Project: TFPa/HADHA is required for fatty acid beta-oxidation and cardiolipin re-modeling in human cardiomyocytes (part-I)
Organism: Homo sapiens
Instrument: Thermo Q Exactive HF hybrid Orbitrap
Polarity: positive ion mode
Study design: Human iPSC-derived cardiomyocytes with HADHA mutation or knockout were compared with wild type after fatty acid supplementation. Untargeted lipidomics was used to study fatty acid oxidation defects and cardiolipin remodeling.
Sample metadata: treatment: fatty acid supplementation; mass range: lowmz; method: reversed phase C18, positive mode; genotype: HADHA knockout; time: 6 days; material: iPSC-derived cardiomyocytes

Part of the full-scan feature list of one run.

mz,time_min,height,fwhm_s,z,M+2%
947.8392,11.72,2.6e5,5,1,-
350.2544,11.72,2.4e5,2,-,-
917.8725,11.73,5.9e5,10,1,-
317.1148,11.73,4.9e5,21,-,-
206.8940,11.73,2.1e5,5,-,-
130.1534,11.74,2.8e5,3,-,-
794.7966,11.74,2.6e5,4,-,-
214.1087,11.74,2.2e5,3,-,-
214.0739,11.75,4.9e5,15,-,-
166.0976,11.75,1.9e5,8,-,-
224.2008,11.76,2.1e5,10,-,-
214.1455,11.76,2.0e5,4,-,-
210.3132,11.76,1.8e5,8,-,-
158.1539,11.77,2.6e5,6,-,-
1044.9883,11.77,2.2e5,4,-,-
214.1014,11.78,1.1e6,12,-,-
159.0303,11.78,7.7e5,65,-,-
214.0701,11.78,3.4e5,3,-,-
217.9686,11.78,1.9e5,9,-,-
940.8384,11.78,6.1e5,4,1,-
1030.9734,11.78,3.9e5,4,1,-
986.9104,11.79,1.6e6,5,1,31
965.8508,11.79,8.1e5,5,1,25
991.8658,11.79,4.4e5,5,1,-
1004.9574,11.79,3.1e5,4,1,-
1018.9715,11.79,2.0e5,3,1,-
939.8351,11.80,8.3e5,4,-,-
1056.9885,11.80,2.0e5,4,-,-
908.8641,11.81,1.5e6,3,1,28
1012.9257,11.81,5.1e5,8,1,-
913.8195,11.81,3.9e5,4,1,37
130.1647,11.81,3.2e5,7,-,-
978.9410,11.81,2.0e5,3,1,-
213.2321,11.83,2.4e5,4,-,-
890.8521,11.83,1.9e5,4,1,-
214.0319,11.85,2.0e5,20,-,-
217.9665,11.85,2.0e5,6,-,-
186.0537,11.85,1.8e5,10,-,-
1017.8818,11.86,1.9e5,3,1,-
132.1383,11.87,1.1e6,22,-,-
414.2695,11.87,7.8e5,28,1,-
1038.9416,11.87,3.4e5,4,1,21
579.2927,11.87,3.1e5,20,1,-
750.5577,11.87,3.0e5,8,-,-
247.1666,11.87,2.9e5,10,-,-
808.8117,11.88,5.2e5,3,1,-
892.8690,11.90,1.2e6,3,1,23
871.8090,11.90,9.2e5,3,1,25
918.8850,11.90,6.2e5,4,1,29
897.8243,11.90,5.9e5,3,1,-
950.9467,11.90,2.8e5,3,1,-
944.8983,11.90,2.7e5,7,1,-
923.8391,11.90,2.6e5,3,1,-
866.8535,11.91,2.3e6,3,1,17
593.5866,11.91,5.7e5,3,1,-
936.9321,11.91,4.8e5,3,1,-
565.5555,11.91,4.2e5,3,1,-
962.9465,11.91,3.3e5,2,1,-
214.1088,11.92,2.8e5,12,-,-
751.5618,11.92,1.8e5,3,-,-
214.9524,11.92,2.4e5,3,-,-
213.2320,11.92,2.4e5,4,-,-
369.3516,11.93,1.4e6,4,1,-
371.2404,11.93,3.1e5,7,-,-
170.0964,11.93,2.7e5,18,-,-
752.7268,11.93,2.5e5,3,1,-
532.4392,11.94,6.2e5,48,-,-
436.3420,11.94,2.5e5,12,-,-
691.4183,11.94,2.2e5,3,-,-
258.8179,11.94,1.8e5,4,-,-
135.0838,11.95,6.9e5,20,-,-
325.2205,11.95,1.9e5,13,-,-
212.1972,11.95,2.4e5,2,-,-
822.8274,11.96,4.5e5,3,1,-
130.1528,11.97,2.6e5,6,-,-
962.9109,11.98,2.0e6,3,1,26
988.9268,11.98,1.9e6,3,1,24
936.8951,11.98,7.1e5,3,1,33
1014.9409,11.98,6.6e5,3,1,37
967.8660,11.98,5.4e5,2,1,-
993.8814,11.98,3.5e5,3,1,-
1059.0035,11.98,3.0e5,3,-,-
1032.9875,11.98,2.4e5,2,1,-
1019.8964,11.98,2.2e5,3,-,-
941.8501,11.98,2.1e5,1,-,-
537.3941,11.98,1.9e5,2,-,-
195.1574,11.99,3.1e5,23,-,-
1040.9573,11.99,2.5e5,3,-,-
201.0582,12.00,2.1e5,5,-,-
1041.9589,12.01,2.5e5,4,-,-
198.1767,12.01,2.5e5,6,-,-
149.0168,12.03,4.3e5,11,-,-
130.1534,12.03,3.8e5,16,-,-
315.2104,12.03,3.4e5,3,-,-
213.2316,12.03,3.4e5,4,-,-
214.9532,12.03,2.9e5,4,-,-
214.0801,12.03,1.3e6,32,-,-
836.8432,12.03,6.0e5,3,1,-
946.9151,12.03,2.3e5,2,1,-
920.9000,12.04,3.5e5,3,-,-
921.9020,12.04,3.4e5,2,-,-
256.8205,12.04,3.3e5,12,-,-
1066.9514,12.08,2.4e5,3,1,-
1016.9572,12.08,3.6e5,3,1,-
210.3124,12.08,2.1e5,9,-,-
217.9692,12.08,2.0e5,14,-,-
850.8594,12.09,5.4e5,3,1,-
990.9419,12.09,4.8e5,3,1,-
369.3516,12.10,4.8e5,4,1,-
964.9243,12.10,2.8e5,3,1,-
750.5578,12.10,2.1e5,4,-,-
279.1822,12.11,2.2e5,5,-,-
864.8741,12.13,9.9e5,2,1,-
219.0475,12.13,7.5e5,68,-,-
149.0167,12.13,4.0e5,7,-,-
214.9526,12.14,2.8e5,3,-,-
214.1014,12.15,1.2e6,25,-,-
213.2321,12.15,2.6e5,2,-,-
214.0739,12.15,5.2e5,24,-,-
151.0274,12.15,4.5e5,18,-,-
142.0040,12.15,2.9e5,19,-,-
158.1538,12.15,2.3e5,7,-,-
130.1614,12.16,9.4e5,2,-,-
206.0893,12.17,2.5e6,62,-,-
279.1771,12.17,6.8e5,49,-,-
878.8890,12.17,5.3e5,2,1,-
419.3153,12.17,4.1e5,27,-,-
254.8238,12.17,2.9e5,3,-,-
892.9050,12.20,7.7e5,2,1,-
533.4425,12.20,2.1e5,9,-,-
135.0838,12.20,6.8e5,9,-,-
282.1674,12.20,1.8e5,7,-,-
130.1532,12.22,3.3e5,10,-,-
137.0710,12.22,2.5e5,5,-,-
465.3764,12.22,1.8e5,6,-,-
216.0945,12.22,8.9e5,66,-,-
906.9198,12.22,4.3e5,2,1,-
663.4532,12.22,3.1e5,7,-,-
279.1822,12.22,2.7e5,8,-,-
279.1735,12.23,5.9e5,18,-,-
214.9550,12.23,2.2e5,4,-,-
210.3138,12.23,1.9e5,5,-,-
338.3415,12.24,5.8e5,46,-,-
213.2299,12.24,2.4e5,3,-,-
192.1383,12.25,3.4e5,6,-,-
214.9522,12.26,2.4e5,7,-,-
227.2063,12.26,7.6e5,37,-,-
920.9367,12.26,3.9e5,3,-,-
131.1562,12.26,2.7e5,13,-,-
282.2793,12.26,1.8e5,7,-,-
160.0228,12.28,5.9e5,48,-,-
212.1972,12.28,3.2e5,17,-,-
238.2126,12.29,2.0e5,4,-,-
167.0339,12.30,1.5e6,32,-,-
493.4081,12.30,1.1e6,38,-,-
149.0302,12.30,4.1e5,20,-,-
315.2311,12.30,2.3e5,8,-,-
506.4204,12.30,2.2e5,10,-,-
367.3357,12.30,1.1e6,3,1,-
265.1436,12.30,7.1e5,29,-,-
218.0843,12.30,3.4e5,5,-,-
1042.9885,12.30,3.2e5,2,-,-
214.1088,12.30,3.1e5,8,-,-
501.4080,12.30,2.6e5,3,-,-
602.5175,12.30,1.9e5,5,-,-
190.0499,12.30,1.8e5,3,-,-
948.9671,12.31,2.3e5,2,1,-
130.1534,12.32,3.7e5,4,-,-
1102.0123,12.32,3.4e5,2,-,-
371.3153,12.32,2.6e5,15,-,-
132.1657,12.33,2.4e5,25,-,-
371.1623,12.33,1.9e5,3,-,-
135.0838,12.33,7.2e5,25,-,-
494.4114,12.33,1.8e5,6,-,-
1087.0484,12.34,2.6e5,2,-,-
415.2115,12.34,2.1e5,4,-,-
659.6336,12.35,2.3e6,3,1,12
214.0775,12.35,1.5e6,79,-,-
214.0800,12.35,1.5e6,18,-,-
214.0705,12.35,3.6e5,7,-,-
161.1324,12.35,2.6e5,2,-,-
1072.0153,12.35,3.1e5,3,-,-
1129.0979,12.36,1.6e6,3,1,33
130.1637,12.36,4.7e5,9,-,-
1101.0670,12.36,4.6e5,2,1,-
1073.0217,12.36,4.4e5,2,-,-
304.2096,12.36,3.6e5,3,-,-
408.3108,12.36,2.6e5,2,-,-
132.1383,12.37,1.3e6,24,-,-
279.1447,12.37,6.1e5,24,-,-
210.0841,12.37,5.8e5,4,-,-
214.1463,12.37,3.7e5,3,-,-
214.1018,12.38,1.2e6,9,-,-
210.3130,12.38,2.0e5,9,-,-
145.1781,12.38,1.9e5,5,-,-
153.1386,12.39,3.7e5,16,-,-
241.2220,12.39,2.3e5,2,-,-
195.1857,12.39,2.3e5,7,-,-
480.3955,12.40,5.2e5,15,-,-
192.0735,12.40,4.2e5,3,-,-
